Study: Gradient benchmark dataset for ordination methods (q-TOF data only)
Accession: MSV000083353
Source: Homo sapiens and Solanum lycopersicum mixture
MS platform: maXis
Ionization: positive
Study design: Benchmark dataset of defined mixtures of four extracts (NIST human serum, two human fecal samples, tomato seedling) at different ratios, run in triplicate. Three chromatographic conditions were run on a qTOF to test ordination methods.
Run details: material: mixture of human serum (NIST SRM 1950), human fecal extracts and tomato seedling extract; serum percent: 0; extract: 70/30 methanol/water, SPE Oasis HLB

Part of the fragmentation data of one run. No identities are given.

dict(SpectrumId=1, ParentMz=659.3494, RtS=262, ions={335.2573: 100, 261.2202: 32, 336.2606: 25, 127.0376: 16, 97.0263: 15, 121.0991: 13, 145.0485: 11, 183.0642: 11, 173.1329: 10, 149.1297: 9, 243.2104: 9, 147.1144: 9, 262.2222: 8, 107.0834: 8})

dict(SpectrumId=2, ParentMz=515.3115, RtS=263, ions={261.2197: 100, 107.0837: 28, 135.1164: 28, 243.2108: 27, 95.0833: 26, 149.1303: 25, 121.0999: 25, 335.2564: 23, 262.2220: 21, 147.1157: 20, 145.1000: 20, 173.1308: 19, 109.1011: 18, 133.1009: 18})

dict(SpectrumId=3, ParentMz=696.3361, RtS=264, ions={358.1632: 100, 537.3038: 69, 358.6669: 37, 261.2202: 33, 277.1370: 29, 335.2582: 14, 156.0363: 14, 321.0482: 13, 243.2114: 12, 293.0529: 10, 538.3051: 8, 228.0579: 8, 359.1712: 8, 353.2714: 7})

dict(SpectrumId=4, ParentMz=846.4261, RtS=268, ions={119.0841: 100, 415.2160: 66, 433.2543: 60, 135.0771: 49, 437.1932: 40, 281.1448: 17, 434.2628: 14, 435.2713: 13, 147.0630: 11, 417.2148: 11, 617.2203: 9, 416.2183: 9, 120.0902: 8, 282.1488: 6})

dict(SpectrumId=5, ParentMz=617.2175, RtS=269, ions={300.9886: 100, 282.9789: 66, 317.1795: 57, 335.1911: 47, 264.9693: 47, 540.0036: 30, 391.2166: 20, 201.0054: 19, 477.9892: 18, 375.0253: 18, 558.0167: 16, 357.0212: 15, 182.9956: 14, 246.9577: 12})

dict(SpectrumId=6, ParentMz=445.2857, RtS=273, ions={427.2833: 100, 409.2736: 62, 173.0947: 36, 428.2871: 32, 301.1798: 32, 227.1418: 31, 331.2257: 31, 165.1263: 28, 265.1576: 27, 283.1684: 26, 181.1211: 25, 311.2010: 22, 161.0940: 21, 109.0629: 20})

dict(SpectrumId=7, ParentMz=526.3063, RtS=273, ions={309.2574: 100, 145.0999: 38, 355.2615: 37, 337.2539: 23, 310.2604: 21, 199.1476: 20, 149.1326: 15, 215.1778: 12, 213.1609: 11, 159.1168: 10, 356.2664: 10, 227.1432: 10, 319.2426: 8, 147.1163: 8})

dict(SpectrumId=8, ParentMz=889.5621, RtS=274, ions={445.2950: 100, 446.2952: 40, 331.2227: 28, 427.2838: 20, 428.2863: 10, 295.2023: 9, 332.2325: 8, 447.3089: 7, 183.1350: 6, 409.2720: 6, 331.1706: 5, 313.2215: 4, 358.6612: 4, 445.2268: 4})

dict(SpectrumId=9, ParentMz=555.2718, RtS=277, ions={237.2220: 100, 219.2108: 86, 311.2551: 71, 135.1149: 33, 220.2124: 26, 109.0991: 20, 121.0985: 19, 149.1304: 18, 238.2223: 18, 137.1308: 17, 312.2635: 15, 123.1158: 12, 93.0708: 11, 95.0821: 10})

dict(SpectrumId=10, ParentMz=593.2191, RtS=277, ions={300.9884: 100, 282.9793: 88, 311.1880: 41, 367.2148: 27, 329.1982: 25, 246.9601: 19, 375.0352: 16, 161.0092: 13, 312.2000: 13, 240.9645: 12, 576.3785: 12, 206.9643: 11, 301.9862: 11, 303.0103: 11})

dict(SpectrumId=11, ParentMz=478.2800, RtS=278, ions={306.2793: 100, 184.0737: 15, 307.2822: 14, 165.0907: 12, 335.2562: 4, 339.2238: 3, 205.1197: 3, 185.0783: 2, 119.0847: 2, 151.0738: 2, 367.2526: 2, 109.1043: 2})

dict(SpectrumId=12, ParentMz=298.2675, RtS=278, ions={280.2615: 100, 250.2491: 43, 262.2509: 27, 281.2667: 20, 105.0675: 19, 95.0841: 18, 93.0688: 15, 109.0968: 15, 91.0523: 14, 133.1022: 10, 251.2569: 10, 94.0644: 8, 123.1120: 8, 253.0758: 8})

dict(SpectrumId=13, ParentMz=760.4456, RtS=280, ions={292.1950: 100, 184.0725: 98, 280.2626: 96, 339.2116: 54, 187.1049: 46, 407.2496: 40, 122.0681: 39, 555.3740: 39, 216.1539: 38, 307.1454: 37})

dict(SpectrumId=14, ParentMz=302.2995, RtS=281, ions={284.2949: 100, 106.0874: 32, 111.0429: 24, 285.2966: 17, 145.0979: 16, 220.8878: 16, 145.0205: 16, 97.0633: 14, 102.0859: 14, 258.2822: 13})

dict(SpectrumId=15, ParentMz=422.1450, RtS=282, ions={270.1397: 100, 284.1542: 21, 271.1427: 13, 256.1248: 13, 344.1776: 10, 342.1614: 9, 242.1067: 7, 201.0812: 5, 343.1682: 5, 285.1602: 5, 328.1484: 4, 257.1284: 4, 282.1385: 3, 300.1111: 2})

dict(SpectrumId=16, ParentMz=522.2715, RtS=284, ions={337.2730: 100, 338.2748: 23, 141.0637: 14, 147.1141: 8, 264.2679: 7, 95.0844: 7, 350.2664: 6, 263.2351: 5, 133.0984: 4, 184.0731: 4, 135.1127: 4, 173.0216: 4, 245.2274: 4, 105.0675: 4})

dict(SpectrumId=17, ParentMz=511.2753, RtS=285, ions={151.0758: 100, 203.0524: 72, 259.0791: 53, 246.0658: 52, 137.0566: 47, 185.0420: 42, 209.0779: 41, 144.0775: 41, 339.2206: 40, 117.0723: 40, 121.1001: 39, 253.1353: 36, 205.1167: 35, 337.2515: 35})

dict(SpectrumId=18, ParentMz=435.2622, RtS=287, ions={333.2420: 100, 431.2497: 69, 357.2389: 42, 375.2486: 40, 357.2760: 34, 321.1680: 33, 413.2263: 28, 334.2490: 26, 358.2426: 26, 432.2462: 25, 295.1535: 24, 414.2481: 23, 322.1777: 21, 405.1623: 21})

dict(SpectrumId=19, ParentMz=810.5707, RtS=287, ions={415.2802: 100, 416.2848: 35, 417.2871: 9, 433.2917: 6, 255.2091: 4, 434.2970: 3, 357.2762: 2})

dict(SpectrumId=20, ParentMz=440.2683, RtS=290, ions={155.0089: 100, 299.2577: 56, 98.9822: 55, 268.2616: 24, 300.2601: 20, 173.0207: 10, 187.1487: 9, 201.1700: 9, 229.0532: 8, 159.1139: 8, 379.2268: 7, 107.0853: 7, 149.0920: 7, 119.0805: 6})

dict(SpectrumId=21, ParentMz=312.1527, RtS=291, ions={169.0641: 100, 141.0685: 93, 227.0698: 42, 197.0595: 32, 199.0748: 22, 131.0484: 14, 170.0669: 13, 142.0727: 10, 103.0542: 8, 228.0736: 7, 112.0746: 5, 161.0604: 5, 138.0921: 4, 200.0764: 3})

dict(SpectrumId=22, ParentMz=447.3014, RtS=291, ions={315.2311: 100, 429.2971: 78, 411.2901: 67, 297.2214: 61, 187.1475: 50, 173.1332: 38, 239.1792: 33, 159.1163: 30, 333.2450: 28, 171.1161: 26, 157.0973: 25, 412.2963: 25, 279.2090: 25, 145.1007: 25})

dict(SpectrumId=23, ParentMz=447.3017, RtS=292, ions={315.2304: 100, 411.2891: 64, 429.3004: 61, 297.2211: 48, 187.1474: 40, 173.1301: 35, 133.1003: 30, 185.1308: 28, 159.1154: 28, 333.2438: 26, 145.0993: 26, 279.2109: 25, 157.1007: 21, 199.1462: 20})

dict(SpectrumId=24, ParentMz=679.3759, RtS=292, ions={263.2368: 100, 337.2733: 66, 245.2251: 62, 264.2393: 19, 338.2775: 14, 246.2285: 13, 121.0998: 11, 163.1475: 10, 161.1318: 9, 175.1478: 9, 95.0832: 8, 109.0988: 8, 123.1161: 8, 147.1156: 7})

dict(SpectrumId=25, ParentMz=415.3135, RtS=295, ions={397.3102: 100, 227.1809: 39, 199.1480: 38, 255.2122: 37, 145.0991: 35, 213.1638: 35, 398.3078: 28, 159.1193: 26, 185.1335: 26, 161.1306: 24, 147.1172: 18, 173.1290: 18, 171.1190: 16, 160.1188: 16})

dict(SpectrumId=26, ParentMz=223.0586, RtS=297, ions={209.0103: 100, 207.0318: 93, 191.0003: 50, 169.0346: 23, 210.0115: 22, 192.0051: 22, 208.0302: 20, 214.9825: 12, 151.0234: 10, 170.0364: 9, 211.0105: 7, 133.0107: 6, 91.0565: 6, 196.9740: 6})

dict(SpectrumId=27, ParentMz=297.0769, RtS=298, ions={283.0306: 100, 266.9979: 91, 225.0425: 51, 265.0204: 34, 267.9986: 23, 281.0493: 23, 284.0369: 20, 285.0244: 19, 248.9899: 13, 268.9993: 12, 209.0096: 7, 227.0230: 7, 249.9842: 6, 266.0210: 6})

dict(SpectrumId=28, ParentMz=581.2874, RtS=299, ions={263.2366: 100, 245.2254: 71, 337.2719: 44, 264.2387: 17, 161.1317: 15, 163.1478: 15, 246.2289: 15, 109.0995: 14, 149.1323: 13, 95.0840: 11, 123.1149: 10, 175.1487: 10, 121.0992: 10, 133.0999: 9})

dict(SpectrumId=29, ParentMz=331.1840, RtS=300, ions={215.1061: 100, 285.1830: 48, 267.1745: 39, 225.1266: 37, 191.1060: 30, 243.1377: 24, 197.0954: 22, 173.0602: 21, 216.1088: 20, 229.1238: 14, 205.1217: 13, 203.1059: 12, 286.1849: 11, 217.1214: 10})

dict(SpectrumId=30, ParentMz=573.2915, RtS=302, ions={313.2728: 100, 314.2754: 23, 155.0094: 13, 98.9830: 5, 239.2368: 5, 261.0378: 4, 173.0202: 2})

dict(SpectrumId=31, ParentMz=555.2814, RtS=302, ions={155.0091: 100, 313.2742: 42, 98.9828: 13, 239.2345: 11, 314.2738: 6, 317.0622: 6, 243.0219: 6, 156.0141: 5, 109.0997: 4, 109.0259: 4, 123.1149: 4, 223.1277: 3, 95.0876: 2, 222.2260: 2})

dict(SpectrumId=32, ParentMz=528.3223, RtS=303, ions={492.3105: 100, 339.2683: 49, 236.0927: 38, 493.3135: 30, 321.2563: 27, 215.1802: 24, 201.1629: 19, 229.1579: 16, 211.1474: 16, 340.2697: 16, 161.1310: 15, 147.1152: 13, 135.1146: 12, 149.1310: 11})

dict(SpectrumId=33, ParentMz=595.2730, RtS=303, ions={283.0197: 100, 313.2733: 96, 265.0073: 42, 415.2176: 32, 433.2274: 19, 314.2782: 16, 203.0523: 14, 357.0622: 11, 176.9902: 11, 416.2198: 9, 434.2365: 8, 104.1082: 7, 577.2872: 5, 195.0060: 5})

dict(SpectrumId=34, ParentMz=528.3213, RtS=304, ions={492.3097: 100, 339.2673: 55, 236.0912: 37, 493.3128: 32, 321.2566: 29, 215.1791: 28, 229.1590: 19, 201.1631: 16, 211.1479: 14, 340.2715: 14, 218.0817: 14, 161.1320: 14, 147.1152: 13, 135.1157: 13})

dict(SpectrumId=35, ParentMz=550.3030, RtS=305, ions={532.3027: 100, 533.3049: 28, 548.2851: 9, 397.2710: 8, 339.2669: 5, 534.3068: 5, 493.3155: 5, 492.3103: 5, 494.0017: 4, 514.2739: 4, 147.1168: 4, 229.2017: 3, 184.0705: 3, 149.0947: 3})

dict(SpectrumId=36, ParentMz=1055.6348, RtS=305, ions={492.3101: 100, 493.3131: 30, 510.3206: 30, 528.3311: 24, 511.3228: 9, 339.2676: 9, 529.3354: 8, 494.3172: 4, 321.2585: 2, 512.3298: 2})

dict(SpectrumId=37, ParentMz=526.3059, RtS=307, ions={492.3113: 100, 339.2672: 62, 236.0912: 59, 215.1765: 48, 337.2537: 31, 321.2565: 31, 493.3143: 31, 201.1638: 27, 218.0775: 24, 147.1161: 23, 133.1003: 23, 199.1470: 21, 229.1564: 21, 211.1461: 21})

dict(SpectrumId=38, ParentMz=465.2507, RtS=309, ions={155.0108: 100, 311.2559: 42, 151.0736: 32, 98.9839: 18, 312.2608: 13, 122.1034: 11, 152.0809: 11, 205.1230: 11, 325.2764: 10, 135.1147: 9, 196.0623: 8, 136.9993: 8, 191.1067: 7, 447.2438: 7})

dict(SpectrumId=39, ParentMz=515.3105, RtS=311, ions={261.2206: 100, 135.1158: 25, 243.2113: 22, 149.1311: 19, 173.1321: 18, 107.0838: 18, 335.2577: 18, 262.2244: 17, 121.0994: 16, 147.1170: 14, 159.1159: 14, 145.0992: 14, 95.0834: 13, 109.1002: 12})

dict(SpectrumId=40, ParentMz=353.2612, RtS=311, ions={261.2224: 100, 121.0993: 81, 107.0843: 74, 135.1143: 71, 95.0842: 66, 149.1316: 59, 109.0999: 51, 145.0996: 49, 93.0686: 45, 131.0847: 43, 105.0684: 37, 133.0997: 37, 173.1313: 36, 159.1157: 31})

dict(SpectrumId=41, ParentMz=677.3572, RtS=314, ions={515.3206: 100, 516.3227: 20, 365.1032: 10, 347.1012: 8, 347.1684: 6, 421.1320: 5, 184.0721: 5, 347.6762: 4, 674.3883: 4, 559.1528: 4, 517.3335: 4, 293.0572: 4, 391.2502: 4})

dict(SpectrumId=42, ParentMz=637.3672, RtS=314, ions={595.2444: 100, 313.2719: 54, 596.2507: 37, 300.9877: 32, 282.9779: 20, 331.2191: 13, 239.2345: 12, 134.0560: 11, 369.2325: 11, 597.2427: 10, 313.2023: 9, 264.9701: 8, 613.2591: 7, 599.2333: 7})

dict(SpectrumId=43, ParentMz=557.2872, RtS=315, ions={313.2729: 100, 239.2362: 54, 314.2773: 20, 257.2469: 17, 109.0996: 11, 240.2403: 11, 95.0838: 8, 123.1159: 8, 221.2249: 5, 190.9997: 5, 258.2498: 3, 137.1314: 3, 184.0730: 3, 109.0265: 3})

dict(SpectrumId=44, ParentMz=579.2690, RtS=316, ions={353.2653: 100, 354.2682: 27, 249.0040: 16, 230.9931: 16, 341.0469: 6, 149.0199: 4, 395.2744: 4, 355.2657: 3, 445.2928: 3, 481.3150: 3, 333.2480: 2, 212.9809: 2})

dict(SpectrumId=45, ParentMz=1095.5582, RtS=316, ions={539.2870: 100, 239.2367: 27, 540.2911: 25, 313.2740: 10, 541.2912: 7, 191.0001: 5, 209.0098: 4, 240.2400: 3, 257.2480: 3, 127.0366: 2})

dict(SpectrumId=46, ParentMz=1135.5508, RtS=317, ions={579.2803: 100, 353.2648: 90, 580.2836: 28, 354.2675: 16, 581.2800: 10, 341.0476: 3, 249.0039: 3, 561.2694: 3, 230.9913: 3, 355.2710: 3, 313.2763: 2, 539.2803: 2})

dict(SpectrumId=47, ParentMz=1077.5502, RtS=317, ions={539.2893: 100, 520.3396: 38, 239.2364: 24, 540.2910: 23, 313.2729: 22, 184.0725: 15, 521.3412: 10, 541.2925: 8, 104.1041: 5, 240.2389: 5, 209.0152: 4, 191.0052: 4, 502.3252: 3, 265.0366: 3})

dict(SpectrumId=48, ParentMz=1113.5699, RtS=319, ions={313.2727: 100, 239.2352: 56, 331.2850: 41, 314.2783: 16, 539.2850: 8, 332.2845: 7, 257.2459: 6, 240.2410: 6, 561.2726: 3, 540.2862: 2})

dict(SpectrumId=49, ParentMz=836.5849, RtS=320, ions={253.1967: 100, 582.8555: 97, 147.1181: 46, 818.6083: 43, 255.2107: 39, 423.2818: 39, 114.0894: 34, 159.1149: 30, 414.3427: 29, 254.1985: 27, 239.2345: 25, 253.1345: 21, 396.3235: 21, 259.2024: 21})

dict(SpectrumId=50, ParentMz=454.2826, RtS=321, ions={313.2714: 100, 155.0120: 21, 314.2772: 15, 175.1100: 14, 282.2695: 12, 95.0835: 11, 159.1164: 11, 98.9810: 10, 257.2484: 9, 189.1604: 8, 204.1806: 6, 214.1165: 6, 178.9731: 6, 257.2233: 6})

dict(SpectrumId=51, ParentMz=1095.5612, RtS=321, ions={539.2884: 100, 537.3029: 36, 239.2355: 28, 540.2922: 21, 313.2732: 12, 538.3060: 11, 541.2912: 7, 191.0001: 6, 240.2406: 4, 209.0101: 4, 314.2743: 3, 257.2450: 2})

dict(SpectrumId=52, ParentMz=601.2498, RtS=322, ions={339.2878: 100, 340.2896: 19, 270.9872: 15, 155.0097: 11, 173.0210: 6, 265.2527: 5, 121.0985: 5, 341.2955: 5, 317.1855: 5, 137.0594: 5, 261.0328: 4, 135.1115: 4, 111.1170: 4, 199.1519: 4})

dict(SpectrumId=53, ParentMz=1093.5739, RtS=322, ions={537.3030: 100, 539.2876: 86, 538.3066: 27, 239.2365: 24, 540.2908: 12, 313.2713: 10, 191.0016: 5, 541.2881: 3, 209.0094: 3, 314.2764: 3, 127.0364: 3, 221.2252: 2})

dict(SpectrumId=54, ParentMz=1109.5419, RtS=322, ions={595.2471: 100, 596.2456: 33, 313.2763: 12, 597.2452: 9, 239.2362: 8, 613.2603: 7, 622.0307: 5, 331.2867: 5, 339.2942: 5, 614.2653: 4, 537.2981: 4, 539.2944: 4, 616.2576: 3, 601.2524: 3})

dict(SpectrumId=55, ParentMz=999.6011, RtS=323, ions={437.3037: 100, 235.1332: 52, 187.1461: 41, 201.1635: 40, 481.2935: 38, 313.2771: 37, 203.1781: 35, 189.1650: 34, 391.2992: 33, 435.2872: 32, 438.3128: 32, 191.1775: 27, 453.2942: 21, 409.3099: 20})

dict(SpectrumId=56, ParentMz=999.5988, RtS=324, ions={437.3051: 100, 235.1325: 58, 201.1622: 44, 187.1482: 34, 481.2956: 34, 391.3001: 31, 455.3153: 29, 435.2906: 26, 438.3069: 25, 203.1798: 25, 409.3087: 22, 419.2935: 19, 453.2961: 19, 189.1639: 17})

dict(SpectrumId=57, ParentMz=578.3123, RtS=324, ions={353.2657: 100, 354.2695: 18, 249.0035: 16, 341.0499: 7, 230.9922: 7, 561.2751: 4, 149.0188: 4, 212.9837: 4, 339.2952: 3, 445.2919: 3, 155.0101: 3, 481.3091: 3, 395.2756: 2, 313.2784: 2})

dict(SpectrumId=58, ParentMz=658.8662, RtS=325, ions={416.3538: 100, 161.1280: 46, 417.3568: 30, 255.2138: 26, 601.2562: 24, 587.3232: 23, 649.8806: 23, 595.2344: 21, 126.1287: 20, 145.0481: 16, 127.1111: 15, 105.0660: 15, 214.9272: 14, 313.2730: 13})

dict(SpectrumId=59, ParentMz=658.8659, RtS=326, ions={416.3497: 100, 161.1317: 68, 417.3514: 51, 649.8704: 44, 650.3831: 37, 255.2122: 31, 601.2681: 29, 124.1097: 25, 479.1379: 24, 587.3092: 20, 313.2682: 20, 159.1146: 19, 149.1327: 19, 145.0490: 17})

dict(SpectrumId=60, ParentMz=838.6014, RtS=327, ions={255.2105: 100, 820.6072: 44, 161.1296: 34, 114.0904: 26, 261.2225: 23, 256.2148: 19, 821.6056: 14, 695.4979: 13, 147.1151: 10, 159.1153: 9, 273.2201: 8, 145.0999: 8, 262.2259: 7, 416.3562: 7})
